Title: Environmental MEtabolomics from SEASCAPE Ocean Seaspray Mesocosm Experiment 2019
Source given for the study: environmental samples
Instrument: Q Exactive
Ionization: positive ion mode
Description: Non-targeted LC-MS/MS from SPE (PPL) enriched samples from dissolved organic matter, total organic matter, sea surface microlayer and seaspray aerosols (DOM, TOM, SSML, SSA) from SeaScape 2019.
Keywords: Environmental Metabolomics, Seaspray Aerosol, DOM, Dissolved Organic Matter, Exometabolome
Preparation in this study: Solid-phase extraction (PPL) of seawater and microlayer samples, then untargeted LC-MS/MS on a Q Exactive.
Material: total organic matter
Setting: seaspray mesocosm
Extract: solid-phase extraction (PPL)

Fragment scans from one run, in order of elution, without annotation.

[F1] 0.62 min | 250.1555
250.1568 (100) | 205.0972 (95) | 160.0395 (15) | 232.0975 (4) | 232.1336 (3) | 221.9311 (3) | 232.0759 (3) | 191.9905 (3) | 97.0684 (3) | 96.1006 (2) | 183.2305 (2) | 108.8621 (2) | 52.0401 (2)

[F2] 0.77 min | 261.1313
261.1318 (100) | 244.1703 (1)

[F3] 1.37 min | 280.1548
263.1392 (100) | 245.1287 (48) | 263.1038 (24) | 122.0712 (14) | 123.0791 (11) | 235.1101 (11) | 193.0482 (8) | 207.1132 (7) | 245.0916 (7) | 221.0927 (6) | 206.0388 (6) | 236.1280 (5) | 237.1236 (5) | 175.0739 (5) | 147.0913 (5) | 189.0902 (5) | 263.0670 (5) | 235.1453 (4) | 220.0970 (4) | 124.0866 (4) | 144.8933 (3) | 236.0918 (3)

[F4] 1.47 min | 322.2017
322.2047 (100) | 304.0772 (3) | 304.1184 (3) | 276.1274 (2) | 276.0895 (1) | 248.0938 (1) | 305.1185 (1) | 278.0615 (1) | 304.1590 (1) | 214.0867 (1) | 216.1008 (1) | 304.1935 (1) | 258.1139 (1) | 286.1481 (1) | 182.8367 (1) | 277.1192 (1) | 126.9086 (1) | 258.0786 (1) | 230.0844 (1) | 204.2004 (1) | 244.0989 (1) | 262.0703 (1)

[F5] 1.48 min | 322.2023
322.2054 (100) | 304.0759 (3) | 304.1219 (3) | 276.1268 (2) | 304.1933 (2) | 262.1110 (1) | 304.1581 (1) | 258.1145 (1) | 276.0883 (1) | 192.1764 (1) | 234.1122 (1) | 156.1679 (1) | 232.1355 (1) | 216.1040 (1) | 276.7387 (1) | 318.1784 (1) | 59.9229 (1) | 163.2053 (1) | 274.3398 (1)

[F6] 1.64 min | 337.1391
337.1436 (100) | 319.1318 (35) | 291.1331 (11) | 301.1198 (11) | 319.0961 (9) | 277.1207 (6) | 248.1294 (5) | 275.1411 (5) | 261.1239 (4) | 193.0513 (4) | 319.1648 (4) | 320.1170 (4) | 291.0991 (4) | 305.1160 (4) | 302.1057 (4) | 309.1133 (4) | 256.0990 (4) | 164.0701 (4) | 316.9536 (3) | 287.1043 (3) | 230.1207 (3) | 277.0900 (3)

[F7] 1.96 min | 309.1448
309.1483 (100) | 291.1369 (40) | 291.1013 (13) | 263.1379 (8) | 263.1055 (7) | 223.1090 (7) | 277.1217 (6) | 273.1264 (6) | 193.0500 (5) | 247.1466 (5) | 246.1144 (5) | 249.1255 (4) | 203.1080 (3) | 273.0886 (3) | 292.1213 (3) | 175.0759 (3) | 220.0978 (3) | 249.0894 (3) | 247.1096 (3) | 265.1236 (2) | 235.0607 (2) | 264.1230 (2)

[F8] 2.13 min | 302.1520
302.1529 (100) | 229.1835 (2) | 216.1158 (1) | 228.1248 (1) | 284.1660 (1) | 256.0981 (1) | 54.9547 (1) | 58.9202 (1) | 230.1529 (1) | 92.9321 (1) | 75.0834 (1)

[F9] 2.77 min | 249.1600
249.1576 (100) | 231.1133 (36) | 231.1492 (2) | 231.0781 (2) | 189.0905 (2) | 232.0959 (1) | 203.1216 (1) | 203.1072 (1) | 189.1285 (1) | 175.0772 (1) | 216.0907 (1) | 161.0986 (1) | 204.1028 (1) | 221.0951 (1) | 175.1136 (1) | 147.0827 (1) | 203.0709 (1)

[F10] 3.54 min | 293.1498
293.1518 (100) | 261.1240 (34) | 275.1401 (31) | 206.1175 (11) | 275.1042 (9) | 248.1282 (9) | 247.1455 (8) | 247.1127 (5) | 253.1071 (5) | 89.0596 (4) | 276.1230 (4) | 265.1208 (4) | 243.1123 (4) | 249.1606 (3) | 124.0757 (3) | 265.1562 (3) | 147.0922 (3) | 204.1014 (3) | 231.1140 (3) | 138.0910 (3) | 219.1140 (3) | 229.0986 (3)

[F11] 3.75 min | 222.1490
222.1520 (100) | 150.0915 (31) | 108.0808 (13) | 204.1384 (11) | 122.0966 (8) | 204.1018 (8) | 179.1069 (7) | 194.1542 (7) | 176.1067 (5) | 190.0868 (5) | 106.0653 (5) | 190.0327 (5) | 194.0815 (4) | 207.1125 (4) | 176.0699 (4) | 107.0855 (4) | 124.1124 (4) | 205.1228 (4) | 194.1179 (3) | 99.0441 (3) | 204.0647 (3) | 176.1429 (3)

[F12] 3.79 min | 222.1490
222.1512 (100) | 150.0915 (32) | 108.0807 (13) | 204.1385 (10) | 194.1538 (7) | 179.1067 (7) | 122.0965 (7) | 204.1013 (5) | 124.1121 (5) | 176.1069 (4) | 107.0855 (4) | 106.0651 (4) | 99.0441 (3) | 205.1228 (3) | 204.0655 (3) | 190.0327 (3) | 176.1438 (3) | 133.0647 (3) | 194.1183 (2) | 194.0813 (2) | 207.1114 (2) | 190.0859 (2)

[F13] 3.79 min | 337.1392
337.1439 (100) | 319.1331 (25) | 305.1169 (20) | 291.1356 (10) | 319.1694 (10) | 275.1393 (9) | 305.1531 (8) | 261.1244 (7) | 301.1210 (6) | 287.1055 (6) | 277.1231 (5) | 247.1450 (5) | 293.1540 (5) | 273.1239 (4) | 319.0964 (4) | 274.1092 (4) | 231.1034 (3) | 320.1165 (3) | 263.1038 (3) | 309.1484 (3) | 292.1215 (3) | 248.1306 (3)

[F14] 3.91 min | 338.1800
320.1169 (100) | 292.1177 (71) | 320.1542 (66) | 274.1072 (51) | 246.1140 (41) | 302.1426 (41) | 320.1881 (41) | 260.0933 (33) | 292.1587 (32) | 320.2263 (30) | 302.1061 (29) | 220.0976 (29) | 278.1038 (26) | 260.1299 (24) | 278.1419 (24) | 292.1944 (22) | 276.1252 (22) | 264.1246 (21) | 232.0993 (21) | 306.1375 (20) | 306.1000 (19) | 288.0898 (18)

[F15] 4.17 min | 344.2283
344.2249 (100) | 89.0599 (16) | 133.0862 (14) | 158.0730 (13) | 300.2342 (10) | 159.0804 (8) | 326.1797 (5) | 316.1612 (5) | 200.9735 (5) | 312.1107 (4) | 148.1119 (4) | 146.0734 (4)

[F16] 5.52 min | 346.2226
102.0548 (100) | 120.0654 (49) | 328.2121 (41) | 147.1170 (8) | 310.2014 (7) | 245.1543 (7) | 284.2225 (6) | 133.1011 (6) | 159.1168 (6) | 107.0854 (5) | 171.1171 (5) | 60.0442 (5) | 207.1380 (5) | 105.0699 (5) | 119.0855 (5) | 217.1585 (5) | 254.1758 (5) | 263.1642 (5) | 266.2127 (4) | 93.0697 (4) | 131.0857 (4) | 145.1010 (4)

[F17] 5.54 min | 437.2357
437.2358 (100) | 393.2097 (1)

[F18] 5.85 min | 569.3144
140.1077 (100)

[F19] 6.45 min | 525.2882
525.2886 (100) | 481.2605 (1)

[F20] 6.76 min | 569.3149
569.3339 (100) | 569.2460 (11) | 569.2045 (5) | 569.4263 (3) | 568.3133 (3)

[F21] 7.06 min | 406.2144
406.2174 (100) | 388.2051 (85) | 216.1382 (7) | 119.0835 (6) | 234.1487 (5) | 152.0679 (4) | 127.0288 (3) | 136.1097 (3) | 280.1107 (3) | 188.1405 (3) | 91.0525 (2) | 306.1241 (2) | 155.0600 (2) | 352.2270 (2) | 308.1759 (2) | 216.1715 (2) | 360.1447 (2)

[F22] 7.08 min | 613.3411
140.1069 (100)

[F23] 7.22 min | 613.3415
613.3609 (100) | 613.2627 (11) | 613.2172 (5)

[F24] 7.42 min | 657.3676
599.6735 (100)

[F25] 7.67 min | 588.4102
588.4293 (100) | 588.3359 (11) | 588.2933 (6)

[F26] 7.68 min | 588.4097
588.4329 (100) | 588.3383 (14) | 588.2938 (6) | 588.5267 (4)

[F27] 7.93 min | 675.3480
176.1070 (100) | 601.3482 (78) | 675.3483 (46) | 206.1177 (25) | 602.3502 (14) | 177.1145 (13) | 234.1129 (11) | 216.1012 (3) | 135.0686 (2)

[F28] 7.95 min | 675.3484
176.1070 (100) | 601.3480 (74) | 675.3485 (45) | 206.1177 (22) | 602.3519 (15) | 177.1144 (15) | 234.1125 (12) | 216.1010 (3) | 293.1482 (3) | 135.0690 (2)

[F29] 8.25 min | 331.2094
331.2134 (100) | 229.1826 (2) | 299.9019 (1) | 230.1875 (1) | 285.1520 (1)

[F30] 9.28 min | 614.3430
298.1764 (100) | 270.1815 (22) | 114.0662 (20) | 254.1498 (5) | 448.2425 (4) | 430.2350 (3)

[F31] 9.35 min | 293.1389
293.1360 (100) | 233.1151 (13) | 247.1340 (10) | 215.1060 (9) | 173.0966 (8) | 187.1125 (8) | 229.1207 (7) | 159.0798 (7) | 201.1281 (7) | 161.0963 (6) | 149.0238 (6) | 159.1170 (6) | 233.1545 (6) | 173.1329 (6) | 151.0756 (5) | 191.1070 (5) | 205.1227 (5) | 201.0916 (5) | 145.1017 (5) | 275.1659 (5) | 187.0752 (5) | 109.1013 (5)

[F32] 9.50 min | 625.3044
114.0660 (100)

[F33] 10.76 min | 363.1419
363.1451 (100) | 345.1729 (12) | 299.1654 (11) | 257.1538 (10) | 303.1609 (9) | 257.1167 (9) | 243.1393 (8) | 271.1327 (8) | 271.1702 (7) | 285.1499 (7) | 151.0750 (7) | 145.1011 (7) | 317.1792 (7) | 327.1613 (7) | 215.1064 (6) | 135.0803 (6) | 105.0700 (6) | 173.0959 (6) | 107.0852 (6) | 93.0697 (6) | 229.1232 (5) | 189.0906 (5)

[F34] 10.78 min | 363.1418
363.1440 (100) | 285.1497 (10) | 299.1633 (10) | 187.1120 (8) | 257.1536 (7) | 135.0803 (7) | 345.1687 (7) | 303.1612 (7) | 229.1226 (6) | 344.2445 (6) | 119.0855 (6) | 243.1385 (6) | 317.1785 (6) | 215.1071 (6) | 271.1328 (6) | 327.1618 (5) | 257.1182 (5) | 149.0959 (5) | 241.1226 (5) | 151.0750 (5) | 173.0958 (5) | 147.0808 (5)

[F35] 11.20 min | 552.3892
516.3688 (100) | 534.3792 (78) | 552.3810 (54) | 498.3587 (44) | 128.1074 (10) | 111.0803 (10) | 98.0964 (10) | 480.3448 (8) | 107.0854 (8) | 119.0853 (8) | 520.1667 (7) | 135.0799 (6) | 516.3054 (6) | 142.0858 (6) | 145.1011 (6) | 163.1112 (5) | 123.0798 (5) | 154.1218 (5) | 131.0851 (5) | 117.0696 (4) | 91.0537 (4) | 416.1699 (4)

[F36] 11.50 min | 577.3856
559.3952 (100) | 437.3021 (49) | 170.1543 (44) | 541.3829 (17) | 559.3094 (13) | 559.2664 (7) | 461.3490 (5) | 140.1081 (5) | 519.3577 (4) | 280.2296 (3) | 501.3438 (3)

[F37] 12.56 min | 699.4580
681.4775 (100) | 196.1703 (52) | 663.4583 (21)

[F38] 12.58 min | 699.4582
681.4802 (100) | 196.1700 (76) | 663.4670 (37)

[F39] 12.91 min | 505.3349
505.3512 (100) | 505.2774 (10) | 505.2443 (7) | 505.4280 (3)

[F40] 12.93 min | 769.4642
710.4811 (100) | 709.4779 (64) | 692.4689 (49) | 691.4650 (43) | 710.3576 (21) | 674.4559 (18) | 711.4822 (14) | 709.3547 (13) | 752.4955 (12) | 248.2021 (11) | 673.4532 (11) | 751.4930 (11) | 692.3494 (10) | 656.4384 (9) | 691.3438 (9) | 387.2698 (8) | 290.2126 (6) | 693.4678 (6) | 711.3638 (4) | 600.1460 (4) | 675.4603 (4) | 254.1893 (4)

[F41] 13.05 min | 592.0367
372.1498 (100) | 374.1469 (40) | 258.1259 (14) | 354.1392 (8) | 96.0807 (6) | 210.1049 (5) | 110.0965 (4) | 240.1158 (4) | 373.1526 (4) | 336.1761 (3) | 356.1341 (3) | 411.9865 (3) | 204.1382 (2) | 98.0962 (2) | 336.1320 (2) | 186.1272 (2) | 454.0831 (2) | 138.9711 (2)

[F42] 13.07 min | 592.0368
372.1494 (100) | 374.1463 (38) | 258.1261 (14) | 354.1391 (8) | 96.0807 (6) | 210.1040 (4) | 356.1357 (4) | 110.0960 (4) | 240.1151 (4) | 336.1295 (3) | 454.0826 (2) | 260.1233 (2) | 98.0963 (2)

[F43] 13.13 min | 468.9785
468.9791 (100) | 174.0680 (61) | 169.0137 (25) | 175.0756 (20) | 186.0164 (11) | 326.9520 (5) | 300.9725 (5) | 324.0636 (3) | 327.0504 (2) | 342.0735 (2) | 341.0667 (2) | 187.0237 (2) | 325.0699 (2) | 176.0794 (2) | 209.0450 (1) | 208.0375 (1) | 233.0450 (1)

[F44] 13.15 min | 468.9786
468.9789 (100) | 174.0679 (68) | 169.0136 (28) | 175.0755 (21) | 186.0163 (11) | 326.9522 (6) | 300.9725 (5) | 324.0639 (3) | 342.0733 (3) | 327.0510 (2) | 325.0703 (2) | 170.0169 (2) | 341.0668 (2) | 176.0791 (2) | 209.0453 (2) | 187.0236 (2) | 233.0451 (1)

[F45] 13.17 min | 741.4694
681.4814 (100) | 682.4854 (51) | 663.4680 (33) | 681.3625 (18) | 248.2015 (16) | 664.4720 (16) | 645.4557 (12) | 723.4968 (12) | 308.2229 (10) | 682.3654 (10) | 724.5002 (7) | 683.4913 (7) | 663.3574 (6) | 112.1129 (5) | 627.4428 (5) | 646.4545 (4) | 665.4767 (4) | 385.2558 (4) | 230.1927 (4) | 513.3479 (4) | 387.2701 (3) | 98.0969 (3)

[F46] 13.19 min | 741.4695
681.4797 (100) | 682.4832 (59) | 663.4667 (33) | 664.4702 (19) | 248.2017 (19) | 681.3604 (17) | 683.4861 (13) | 723.4955 (13) | 308.2229 (12) | 645.4538 (11) | 682.3647 (10) | 724.4968 (7) | 646.4565 (6) | 112.1123 (5) | 513.3447 (5) | 627.4407 (4) | 387.2704 (4) | 725.5001 (3) | 246.1855 (3) | 208.1705 (3) | 249.2059 (3) | 665.4738 (3)

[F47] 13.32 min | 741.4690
681.4825 (100) | 682.4860 (72) | 663.4698 (29) | 681.3658 (23) | 248.2012 (22) | 664.4742 (21) | 308.2223 (16) | 682.3664 (16) | 683.4900 (15) | 723.4969 (14) | 645.4568 (10) | 724.5004 (9) | 513.3475 (7) | 663.3580 (6) | 387.2731 (6) | 98.0971 (6) | 112.1126 (5) | 665.4750 (5) | 646.4609 (5) | 627.4457 (5) | 249.2064 (4) | 309.2286 (3)

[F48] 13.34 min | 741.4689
681.4777 (100) | 682.4810 (47) | 663.4647 (35) | 681.3593 (16) | 664.4665 (14) | 723.4929 (11) | 248.2004 (10) | 645.4516 (9) | 308.2245 (8) | 663.3489 (6) | 682.3633 (6) | 112.1119 (5) | 724.4947 (5) | 646.4539 (5) | 99.9547 (4) | 175.0758 (4) | 98.9801 (3) | 89.8920 (3) | 258.1013 (2) | 513.3378 (2) | 649.8823 (2) | 244.1766 (2)

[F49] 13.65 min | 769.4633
709.4769 (100) | 691.4642 (43) | 709.3516 (17) | 751.4927 (16) | 673.4474 (15) | 691.3461 (11) | 749.9642 (6) | 606.1109 (6) | 142.9634 (6) | 162.0932 (6) | 357.0735 (6) | 441.5420 (6) | 269.7088 (5) | 534.2776 (5) | 303.3362 (5) | 63.0674 (5)

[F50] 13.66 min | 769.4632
709.4749 (100) | 691.4629 (52) | 709.3515 (18) | 673.4517 (17) | 751.4883 (11) | 655.4315 (10) | 429.2870 (10) | 231.0327 (6) | 671.8278 (6) | 134.9536 (6) | 289.1310 (6) | 733.4641 (6) | 161.0735 (5) | 551.0989 (5) | 84.9128 (5)

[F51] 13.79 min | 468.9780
468.9785 (100) | 174.0678 (46) | 169.0134 (20) | 175.0756 (15) | 186.0162 (9) | 326.9519 (5) | 300.9723 (4) | 324.0636 (3) | 327.0491 (2) | 342.0748 (2) | 341.0663 (2) | 325.0715 (1) | 233.0436 (1) | 187.0253 (1) | 208.0363 (1) | 296.0669 (1)

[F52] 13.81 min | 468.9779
468.9787 (100) | 174.0678 (49) | 169.0135 (20) | 175.0757 (15) | 186.0162 (9) | 326.9518 (5) | 300.9724 (4) | 324.0634 (3) | 342.0733 (2) | 341.0647 (2) | 209.0449 (2) | 327.0517 (2) | 296.0686 (1) | 233.0454 (1) | 208.0359 (1) | 325.0728 (1)

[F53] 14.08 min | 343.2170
343.2139 (100) | 327.1862 (18) | 328.1934 (17) | 313.1706 (14) | 329.2010 (10) | 314.1744 (2) | 158.0967 (2) | 287.1546 (1) | 263.1546 (1) | 341.2014 (1) | 327.1533 (1) | 203.0939 (1) | 301.1714 (1) | 313.1393 (1)

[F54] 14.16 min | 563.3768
193.0496 (100)

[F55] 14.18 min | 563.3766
563.3958 (100) | 563.3088 (12) | 563.2669 (6)

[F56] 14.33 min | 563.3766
559.0215 (100)

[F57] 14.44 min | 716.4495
338.0256 (100) | 458.3022 (93) | 416.2555 (79) | 586.4030 (68) | 698.4649 (36) | 328.2068 (35) | 584.1031 (32) | 484.5416 (30) | 626.2514 (23) | 436.4831 (21) | 707.4209 (21) | 121.9014 (20) | 389.4226 (20) | 339.3129 (20) | 712.8949 (20) | 568.3906 (20) | 214.2171 (19) | 97.0651 (19)

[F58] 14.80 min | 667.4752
463.3757 (100) | 649.4911 (72) | 209.0784 (65) | 553.4083 (29) | 650.4941 (28) | 464.3785 (27) | 649.3812 (11) | 165.0527 (10) | 489.4021 (8) | 554.4117 (8) | 631.4796 (7) | 210.0812 (7) | 509.3944 (7) | 465.3786 (5) | 535.4122 (4) | 632.4793 (4) | 651.4960 (4) | 280.8914 (3)

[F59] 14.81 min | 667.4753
463.3763 (100) | 649.4900 (69) | 209.0787 (67) | 650.4942 (28) | 464.3784 (25) | 553.4089 (21) | 649.3811 (10) | 165.0525 (8) | 509.3944 (8) | 554.4271 (7) | 210.0818 (7) | 631.4789 (6) | 489.4017 (6) | 651.4979 (5) | 465.3764 (4) | 661.8392 (4) | 376.2339 (3) | 268.2230 (3) | 467.4151 (3)

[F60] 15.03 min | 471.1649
149.0235 (100) | 341.0658 (31) | 193.0497 (27) | 217.0863 (25) | 261.1121 (8) | 385.0925 (8) | 359.0774 (7) | 69.0699 (7) | 189.0551 (6) | 199.0762 (5) | 207.0648 (3) | 135.0797 (3) | 355.0840 (3) | 173.0957 (3) | 95.0853 (3) | 107.0855 (2) | 119.0855 (2) | 93.0695 (2) | 313.1849 (2)
